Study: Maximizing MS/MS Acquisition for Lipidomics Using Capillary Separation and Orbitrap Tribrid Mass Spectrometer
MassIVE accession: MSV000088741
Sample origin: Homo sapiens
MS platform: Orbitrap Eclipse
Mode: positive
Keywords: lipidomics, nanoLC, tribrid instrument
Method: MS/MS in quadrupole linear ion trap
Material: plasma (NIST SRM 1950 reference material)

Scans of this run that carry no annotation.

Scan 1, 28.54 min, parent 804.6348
86.0691 162
142.0251 21
146.9830 170
184.0690 676
185.0660 60
361.3751 27
495.3210 182
551.2581 136
599.5261 102
607.4100 97
621.5760 999
622.2451 28
663.4221 42
745.1750 37
745.5161 209
745.9460 21

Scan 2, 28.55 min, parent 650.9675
356.7191 110
357.0630 62
384.7880 297
399.9880 89
400.3630 80
400.8010 117
426.7650 417
440.8170 59
442.8830 50
455.7220 66
468.8351 539
483.0250 41
483.7981 190
485.1710 96
510.7280 354
511.0760 366
525.7191 204
526.0490 154
553.0350 999
557.7530 71
584.9310 191
588.8520 43

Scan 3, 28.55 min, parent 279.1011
56.9681 147
108.9771 91
148.9931 999
170.0900 117
171.0570 33
184.9850 83

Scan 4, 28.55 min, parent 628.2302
148.9910 293
166.9800 260
221.0460 405
222.0940 272
223.0811 651
225.0621 636
226.0810 352
226.9641 613
229.0320 303
239.1570 673
240.1190 322
241.0020 999
243.0670 245
264.2791 683
297.0941 635
298.1190 244
299.0740 428
301.0190 454
371.0781 328
516.4191 411
572.4120 335
610.6310 931

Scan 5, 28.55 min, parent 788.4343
86.9460 233
182.9850 48
183.8380 999
504.4270 34
506.5010 34
524.4530 74
605.6440 34

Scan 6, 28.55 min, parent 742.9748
86.0310 53
125.0551 41
184.0860 999
185.0700 189
354.8711 24
426.8181 24
427.6720 25
427.9900 25
429.0500 21
454.7380 65
469.6810 52
483.8550 24
496.8030 99
511.7461 93
538.9910 165
539.6821 20
560.6640 25
603.5941 51
620.5880 61
621.0360 123
684.9100 21

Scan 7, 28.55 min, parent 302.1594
54.9000 84
56.9900 57
68.9620 28
71.0511 32
81.0350 63
85.0680 43
93.0781 53
94.9481 34
99.0521 999
112.8521 29
116.9340 24
123.1420 99
127.0830 30
133.1351 25
140.9921 58
162.8771 56
173.1160 24
202.1680 43
212.9790 111
225.2810 30
246.3070 25
284.0490 22

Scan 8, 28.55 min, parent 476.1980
88.0510 341
142.0531 999
148.9991 342
149.9951 444
151.0880 352
167.0080 547
169.0550 627
222.0790 379
223.0551 564
225.0321 621
225.9930 637
227.0550 993
239.9320 729
241.0650 989
284.2101 320
296.1660 373
296.9351 547
298.0170 531
301.1151 836
302.1120 473
372.1010 680
423.4221 425

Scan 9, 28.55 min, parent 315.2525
56.9430 376
69.0570 132
71.0321 162
78.9860 106
80.9120 168
82.0880 120
83.0960 183
84.9330 98
95.0790 107
102.0220 268
121.1190 224
122.1040 169
139.1560 561
140.0901 201
148.9780 116
150.0600 142
158.9780 128
176.1921 141
203.0941 397
204.0730 392
216.0910 999
260.1160 148

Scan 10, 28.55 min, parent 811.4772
105.0290 24
126.0930 180
182.9410 36
183.8330 999
262.3030 60
610.6760 44
628.6050 31
793.7510 34

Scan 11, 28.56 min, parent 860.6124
86.0620 88
104.1200 65
146.9330 57
184.0681 999
258.9940 42
264.1410 59
282.3230 27
478.3970 29
519.1930 65
520.5720 30
547.3801 73
552.2640 31
577.3300 29
578.3881 227
605.0931 36
605.4770 46
606.3940 353
606.8540 23
678.7081 23
679.5881 90
803.6210 27
816.4960 34

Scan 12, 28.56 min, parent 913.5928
86.0021 70
184.0850 208
201.1341 53
238.0610 39
241.8671 43
257.8740 47
258.9581 58
286.1190 30
355.1900 29
447.0760 43
448.3160 95
449.3141 77
506.5360 37
529.2300 41
573.2580 395
631.4321 79
631.8160 35
632.3801 999
685.6940 136
791.4370 31
809.6011 78
868.6541 77

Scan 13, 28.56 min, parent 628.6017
66.9690 42
80.9930 43
95.0431 73
133.0510 39
223.0551 43
225.0720 83
226.0220 40
227.0341 47
239.1221 59
241.1290 82
252.2121 49
262.1820 132
264.2111 491
282.3030 92
297.1511 59
341.3160 74
342.4050 59
390.4630 151
515.4401 54
516.3960 255
572.4910 146
610.6710 999

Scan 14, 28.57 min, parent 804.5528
71.0590 29
81.0000 23
86.0331 141
141.9830 21
146.9881 203
184.0430 803
184.9461 57
313.2071 43
361.1771 24
439.2460 21
495.3040 143
551.3140 188
599.6271 118
607.5130 212
621.5610 999
622.2310 43
663.4660 71
745.5730 336

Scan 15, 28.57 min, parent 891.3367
86.0901 52
104.1301 26
125.0240 28
184.0121 663
185.0031 75
314.3850 999
504.3751 21
874.3080 184

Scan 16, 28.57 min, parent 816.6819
86.1040 51
125.0240 21
184.0641 999
185.0670 259
186.0921 115

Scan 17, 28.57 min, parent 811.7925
99.9530 67
105.1130 77
183.9120 999
262.2770 95
610.6870 64
628.6540 33
793.7490 45

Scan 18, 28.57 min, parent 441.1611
68.9790 25
81.0310 41
83.0310 24
95.1020 46
97.1060 47
98.9911 999
123.0660 30
127.1011 33
153.1051 20
158.9890 79
180.9991 34
328.0660 30
329.0610 87
351.9960 389
381.2920 93
384.1780 24
385.1430 88

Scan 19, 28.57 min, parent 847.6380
86.0840 84
146.8350 60
184.1051 999
185.0091 112
570.4761 42
642.6981 58
664.5370 142
665.0060 39
788.5681 232
789.1761 29

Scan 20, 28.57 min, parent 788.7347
87.8860 187
104.8520 69
106.1090 24
183.8350 999
185.9500 41
504.4250 37
506.4000 39
524.4320 82
605.6370 43

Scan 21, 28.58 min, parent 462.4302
57.0100 72
73.0391 128
91.0270 72
95.0670 162
149.0260 155
150.8990 46
167.0410 75
207.2460 26
223.1080 44
225.0510 58
226.9070 30
239.1821 60
240.9521 29
325.0650 34
333.2520 231
340.9950 235
358.2921 34
358.9930 999
385.3920 28
389.2990 53
429.0740 331
445.1370 70

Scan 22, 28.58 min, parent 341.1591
54.9590 193
56.9960 95
71.0261 67
72.9881 656
90.9700 528
95.1021 42
97.0361 26
98.9771 999
211.1460 30
269.0790 31
281.1060 32
299.2050 24
323.0961 26
324.9580 264

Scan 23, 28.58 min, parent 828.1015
92.9430 30
183.9800 999
185.0910 153
186.1530 44
268.3050 31
289.0590 49
319.0430 30
384.7980 51
401.0410 43
489.2740 27
516.0380 31
520.4460 31
554.7510 35
610.4680 44
623.5560 79
631.3400 34
633.4490 30
634.1870 32
645.5930 328
733.1400 31
769.5870 88
786.2440 34

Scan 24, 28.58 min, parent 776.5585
86.0721 61
146.9270 70
184.0791 999
185.0311 66
186.0910 29
315.3480 54
316.2750 71
385.2920 71
392.2831 25
571.5510 47
593.5551 83
651.5740 21
652.6240 255
717.4640 53

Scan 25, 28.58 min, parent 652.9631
356.6840 114
357.9281 119
385.7400 643
400.7451 285
426.8550 148
427.8190 570
441.9270 111
443.0011 229
443.7760 126
469.7910 489
484.8600 320
511.9020 624
515.6920 148
525.4641 167
526.8110 421
527.1750 180
553.9431 999
554.4380 150
581.2031 455
581.6610 111
586.0230 507
637.2850 362

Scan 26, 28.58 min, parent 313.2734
54.9511 578
56.9811 153
57.9900 33
68.9751 29
71.0730 59
81.0390 326
83.0900 30
91.0011 999
91.9980 512
95.1191 27
97.1321 25
99.0900 90
100.0570 24
109.0560 20
111.1060 23
148.9650 389
149.9960 343
225.1390 651
225.9731 89

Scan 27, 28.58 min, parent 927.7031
85.9751 126
90.8861 37
95.0900 48
104.0780 37
104.9340 53
125.0530 68
184.0470 999
185.0450 109
250.1911 124
251.0851 49
262.2240 821
263.2491 481
265.2131 154
341.6630 37
518.3060 48
584.7370 91
585.5010 75
586.7070 41
587.5370 112
603.4481 70
657.5020 45
704.6931 46

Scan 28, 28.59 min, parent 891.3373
86.0690 30
184.0930 242
185.0810 62
186.0401 21
314.3230 623
315.3191 999
875.3521 268

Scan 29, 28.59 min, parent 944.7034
86.0521 45
93.1000 24
104.0040 31
125.1050 25
132.9271 41
184.0370 271
185.0820 41
250.0300 51
261.8470 27
262.2090 999
264.3070 294
280.2170 89
434.3010 30
572.6371 73
584.5500 152
586.6460 28
602.6561 318
625.4460 27
761.5620 41
786.5411 28
824.5530 27
926.7430 36

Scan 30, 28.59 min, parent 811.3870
104.9740 78
183.8850 999
262.2590 49
610.6240 39
628.6320 21
793.7770 33
